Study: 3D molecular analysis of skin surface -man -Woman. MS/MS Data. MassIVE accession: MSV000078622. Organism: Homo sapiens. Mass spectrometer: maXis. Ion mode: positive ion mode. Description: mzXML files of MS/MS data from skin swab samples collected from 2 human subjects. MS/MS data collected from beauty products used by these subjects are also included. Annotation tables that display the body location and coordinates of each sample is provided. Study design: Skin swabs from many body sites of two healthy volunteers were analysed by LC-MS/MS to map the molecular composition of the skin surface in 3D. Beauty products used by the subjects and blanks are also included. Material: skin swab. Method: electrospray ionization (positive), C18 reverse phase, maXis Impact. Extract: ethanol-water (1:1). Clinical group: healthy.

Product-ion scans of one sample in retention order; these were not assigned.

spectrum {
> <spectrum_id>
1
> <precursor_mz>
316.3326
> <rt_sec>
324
97.1006 : 70
119.0823 : 91
126.0905 : 81
158.1804 : 72
186.8477 : 76
189.8331 : 81
225.9913 : 100
233.1861 : 91
251.7413 : 79
254.2831 : 79
264.1414 : 91
264.2159 : 83
264.2838 : 85
268.2650 : 87
281.2211 : 77
297.0255 : 77
314.3159 : 87
314.6689 : 85
}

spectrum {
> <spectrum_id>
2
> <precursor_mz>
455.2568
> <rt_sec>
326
145.1019 : 78
158.9120 : 80
179.0342 : 73
201.1817 : 95
203.1114 : 73
241.1016 : 75
241.1510 : 93
256.1747 : 75
264.2449 : 76
340.1402 : 87
356.2593 : 76
393.2274 : 80
394.0566 : 95
418.2093 : 96
433.8752 : 100
434.2939 : 100
435.3687 : 75
439.2340 : 76
}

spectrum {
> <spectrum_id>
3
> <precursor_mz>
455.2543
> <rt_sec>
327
84.9905 : 91
105.0745 : 100
159.1228 : 78
173.1297 : 67
207.2018 : 79
217.1233 : 64
243.1113 : 66
300.1340 : 72
308.0532 : 83
351.2140 : 71
357.0825 : 81
373.1437 : 66
384.1879 : 67
399.2846 : 78
403.0393 : 84
421.2959 : 64
453.1614 : 62
453.2440 : 66
}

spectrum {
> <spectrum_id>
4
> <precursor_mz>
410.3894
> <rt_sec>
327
95.0505 : 61
133.0741 : 61
141.1404 : 64
239.1035 : 61
256.1143 : 79
264.2288 : 54
268.1477 : 63
317.2192 : 61
318.9442 : 67
333.1880 : 58
336.1332 : 53
349.9434 : 68
372.1027 : 53
376.3335 : 75
388.2082 : 61
391.2884 : 61
393.3429 : 100
408.2850 : 58
}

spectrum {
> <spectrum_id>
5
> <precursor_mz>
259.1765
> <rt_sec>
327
112.9989 : 85
133.0901 : 98
177.1301 : 76
186.0135 : 84
199.0114 : 58
199.0703 : 15
200.1753 : 84
216.0104 : 78
217.0822 : 100
237.0983 : 98
255.1057 : 89
257.2206 : 71
}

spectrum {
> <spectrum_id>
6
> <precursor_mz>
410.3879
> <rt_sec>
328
108.0884 : 78
137.0496 : 70
145.0996 : 81
161.1337 : 73
189.1671 : 70
213.9999 : 81
264.0897 : 84
267.2035 : 68
321.2192 : 78
330.2702 : 83
338.3318 : 73
339.2087 : 100
348.0585 : 68
358.4112 : 73
376.3263 : 67
403.2031 : 83
408.2392 : 92
408.6963 : 79
}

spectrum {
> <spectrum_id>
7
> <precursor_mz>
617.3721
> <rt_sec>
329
153.0910 : 36
171.0985 : 37
227.1309 : 100
241.1462 : 87
271.0755 : 37
310.1700 : 43
393.0106 : 39
397.2393 : 48
411.2423 : 39
412.2437 : 39
415.2307 : 80
429.2425 : 36
459.2653 : 58
581.3282 : 81
582.3234 : 43
599.3528 : 65
615.4176 : 41
617.3726 : 55
}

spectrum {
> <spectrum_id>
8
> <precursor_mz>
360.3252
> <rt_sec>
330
119.0845 : 57
132.0979 : 43
150.1115 : 55
155.0994 : 45
175.1545 : 43
208.9327 : 51
221.0409 : 51
223.2774 : 60
255.2331 : 100
268.2063 : 29
283.2738 : 51
325.1761 : 48
326.2212 : 46
340.1476 : 14
343.2486 : 83
344.3307 : 66
358.1588 : 35
358.2869 : 30
}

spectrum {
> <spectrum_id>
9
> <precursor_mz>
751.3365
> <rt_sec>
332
133.0947 : 45
184.0698 : 59
199.1040 : 37
227.1928 : 31
235.1015 : 32
279.1923 : 37
311.1696 : 41
337.1008 : 38
437.1923 : 100
438.1935 : 43
457.2034 : 37
472.3606 : 36
616.0842 : 41
695.4141 : 33
702.3745 : 31
731.4826 : 43
749.0252 : 45
749.4262 : 35
}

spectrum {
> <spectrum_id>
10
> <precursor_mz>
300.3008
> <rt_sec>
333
127.1094 : 7
136.0706 : 5
151.0444 : 7
171.0986 : 5
173.8585 : 6
199.1462 : 7
224.1377 : 6
231.1848 : 9
241.1790 : 7
243.0959 : 6
252.2632 : 7
253.2497 : 7
255.2743 : 7
264.2629 : 15
269.2667 : 7
282.2802 : 100
283.2856 : 22
284.2792 : 8
}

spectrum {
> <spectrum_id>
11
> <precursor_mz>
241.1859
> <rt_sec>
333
137.1289 : 96
145.1068 : 90
161.1350 : 85
163.0784 : 33
170.0797 : 100
173.2136 : 75
179.1834 : 75
185.1921 : 94
199.1238 : 75
201.9899 : 73
204.0229 : 81
207.0901 : 79
219.8620 : 67
220.0096 : 46
220.2517 : 31
239.0882 : 60
}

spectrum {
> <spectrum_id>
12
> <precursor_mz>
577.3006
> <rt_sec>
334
191.8949 : 22
193.1236 : 23
195.0949 : 25
211.0871 : 23
237.0861 : 24
267.1678 : 25
311.1288 : 100
333.2172 : 21
338.2346 : 23
339.1868 : 23
340.1551 : 22
369.2369 : 21
410.0332 : 21
427.3014 : 23
489.3840 : 21
561.2961 : 22
575.3094 : 33
575.3526 : 32
}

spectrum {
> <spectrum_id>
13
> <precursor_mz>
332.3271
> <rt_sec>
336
106.9803 : 38
149.0674 : 39
154.0603 : 45
181.0504 : 53
194.8393 : 37
203.1825 : 32
205.1075 : 45
239.1559 : 30
253.2118 : 30
255.2267 : 25
269.3191 : 54
279.2723 : 51
296.2929 : 100
314.3079 : 62
316.2242 : 30
324.9001 : 46
330.2343 : 55
330.3102 : 39
}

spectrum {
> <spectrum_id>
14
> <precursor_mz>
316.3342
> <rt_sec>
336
87.9327 : 41
127.0803 : 56
149.0674 : 97
171.1065 : 43
211.1710 : 44
219.2163 : 44
220.1159 : 53
238.0892 : 42
243.8008 : 46
257.0325 : 42
268.7283 : 45
276.7009 : 55
281.2546 : 55
288.1820 : 53
296.3161 : 45
298.3029 : 50
299.1717 : 100
306.6718 : 41
}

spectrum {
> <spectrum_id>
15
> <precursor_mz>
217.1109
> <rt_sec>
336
147.0696 : 100
163.1267 : 64
166.9411 : 64
184.0913 : 83
198.9638 : 92
199.1323 : 77
215.1340 : 53
}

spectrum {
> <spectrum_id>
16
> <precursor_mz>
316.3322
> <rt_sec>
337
112.0279 : 85
135.9778 : 87
149.0699 : 85
150.0677 : 82
167.1417 : 75
169.1260 : 67
173.0723 : 78
198.1534 : 68
249.9827 : 82
275.8145 : 75
281.1212 : 90
296.2942 : 97
297.1629 : 78
298.3029 : 78
299.1655 : 85
301.2178 : 73
314.3091 : 100
314.3373 : 73
}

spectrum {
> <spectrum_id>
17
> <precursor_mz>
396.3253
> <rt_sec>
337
110.0713 : 60
146.1010 : 78
153.0961 : 82
156.0701 : 61
186.9404 : 72
210.1284 : 55
211.9352 : 76
237.1260 : 84
243.9780 : 58
249.1464 : 63
274.0326 : 57
305.1125 : 73
311.1208 : 79
335.2166 : 58
337.1193 : 76
348.9504 : 70
350.1857 : 91
373.1786 : 100
}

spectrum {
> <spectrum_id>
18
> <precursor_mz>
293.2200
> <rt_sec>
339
109.1087 : 13
140.1209 : 10
142.1221 : 12
160.1317 : 100
160.1537 : 10
161.1350 : 15
177.1221 : 12
191.0934 : 13
234.1656 : 11
235.2662 : 11
237.7268 : 11
241.1943 : 12
253.1862 : 10
255.0262 : 12
258.0862 : 10
273.2173 : 13
275.2361 : 10
283.2671 : 9
}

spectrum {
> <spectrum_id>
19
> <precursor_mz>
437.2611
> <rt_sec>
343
156.1048 : 45
157.9702 : 43
288.1311 : 52
298.1721 : 42
327.2104 : 44
330.2268 : 43
337.1098 : 69
337.1483 : 42
352.2292 : 40
353.7472 : 51
371.0707 : 41
379.1647 : 58
403.2311 : 45
406.7233 : 41
414.1091 : 45
432.1361 : 44
433.4195 : 44
435.2731 : 100
}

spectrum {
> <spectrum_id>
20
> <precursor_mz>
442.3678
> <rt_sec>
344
135.0001 : 67
211.0637 : 76
239.0940 : 69
250.1207 : 85
304.2887 : 87
307.1873 : 76
338.3842 : 73
343.1488 : 82
360.1649 : 62
381.2520 : 82
395.3294 : 73
395.7094 : 87
398.1914 : 82
404.2064 : 82
408.3339 : 87
425.1972 : 100
439.2638 : 85
439.7561 : 85
}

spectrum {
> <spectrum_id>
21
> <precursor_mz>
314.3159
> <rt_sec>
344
106.0620 : 24
107.0872 : 34
115.0601 : 34
119.0865 : 23
138.1186 : 31
149.0574 : 23
176.0193 : 38
176.1434 : 25
194.1119 : 30
214.9761 : 24
227.0607 : 29
273.0118 : 34
277.1210 : 23
278.1888 : 27
294.1743 : 25
296.2923 : 100
297.2951 : 29
312.3254 : 27
}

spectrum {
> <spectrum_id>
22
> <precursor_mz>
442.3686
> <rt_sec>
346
127.1146 : 73
152.0732 : 64
218.2213 : 66
221.1414 : 74
265.2551 : 60
282.2877 : 100
304.9209 : 63
327.1491 : 67
340.3163 : 66
364.1378 : 74
370.6873 : 87
376.2831 : 64
383.2755 : 66
399.0657 : 64
405.1994 : 76
434.2151 : 66
434.5137 : 89
440.2071 : 64
}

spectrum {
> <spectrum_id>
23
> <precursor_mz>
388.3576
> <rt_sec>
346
141.1829 : 31
148.8729 : 17
182.1067 : 16
183.1772 : 15
188.0928 : 23
217.1261 : 19
226.8239 : 17
253.2210 : 20
269.2480 : 83
270.1031 : 16
270.2503 : 30
296.0041 : 16
306.6644 : 22
331.1313 : 16
368.1934 : 21
371.2316 : 21
380.1883 : 15
386.3322 : 100
}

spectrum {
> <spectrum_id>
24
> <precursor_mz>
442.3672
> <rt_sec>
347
110.9751 : 76
167.0412 : 81
183.9295 : 98
187.1444 : 89
223.1050 : 69
225.1637 : 69
229.1649 : 69
245.1137 : 100
259.7515 : 95
263.0656 : 82
263.2043 : 81
282.2733 : 71
285.1493 : 77
290.1920 : 77
312.2272 : 95
378.1734 : 71
382.6954 : 89
439.7578 : 92
}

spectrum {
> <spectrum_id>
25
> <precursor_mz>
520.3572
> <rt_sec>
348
105.1133 : 60
124.9979 : 64
149.1013 : 58
181.0851 : 62
189.0932 : 66
191.0659 : 61
226.2041 : 58
227.2036 : 60
227.9284 : 68
243.1703 : 57
292.1990 : 66
373.1476 : 60
422.1214 : 58
425.0992 : 71
429.1627 : 56
475.9227 : 77
485.2938 : 100
518.2684 : 74
}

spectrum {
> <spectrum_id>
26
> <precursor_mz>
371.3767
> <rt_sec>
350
143.8772 : 28
164.0429 : 22
171.0959 : 22
181.1598 : 25
210.1224 : 33
227.1358 : 22
237.1473 : 24
245.1947 : 23
250.9588 : 26
268.2567 : 22
279.1225 : 27
282.1061 : 22
282.2799 : 100
283.2827 : 43
315.0007 : 28
324.2366 : 27
341.9226 : 26
369.2988 : 50
}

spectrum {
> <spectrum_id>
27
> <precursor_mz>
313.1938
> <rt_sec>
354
91.0502 : 68
105.0745 : 68
149.0594 : 81
156.8691 : 59
159.0123 : 90
169.1259 : 74
172.0840 : 59
185.8100 : 100
202.8365 : 56
212.8544 : 65
239.1712 : 65
249.2185 : 57
255.2265 : 78
262.0691 : 68
276.1316 : 72
296.3004 : 62
297.2999 : 65
298.3027 : 60
}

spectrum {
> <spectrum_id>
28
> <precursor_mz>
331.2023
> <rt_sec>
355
107.0545 : 24
122.1092 : 17
149.1380 : 28
165.1308 : 15
213.0609 : 24
220.2224 : 15
251.0663 : 16
253.2107 : 100
254.2232 : 44
257.8341 : 26
260.0887 : 22
269.2539 : 17
289.1582 : 16
289.2101 : 18
291.1322 : 17
293.2208 : 20
313.1861 : 39
314.1858 : 15
}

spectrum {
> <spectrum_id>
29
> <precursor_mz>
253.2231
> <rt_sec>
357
121.1084 : 95
139.1123 : 69
161.0972 : 71
193.1984 : 98
206.1091 : 100
210.0851 : 91
217.1880 : 75
237.1904 : 71
238.1814 : 65
251.0851 : 73
251.1388 : 73
251.2050 : 53
}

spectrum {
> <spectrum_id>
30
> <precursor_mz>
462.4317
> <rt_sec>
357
129.0757 : 57
132.1003 : 54
175.9932 : 53
177.1408 : 52
208.2173 : 52
219.0219 : 72
231.0609 : 61
241.9802 : 48
268.3005 : 68
333.1628 : 67
334.1916 : 65
356.3482 : 100
357.2032 : 72
400.3912 : 62
421.1206 : 47
430.3016 : 70
460.2769 : 51
460.3135 : 75
}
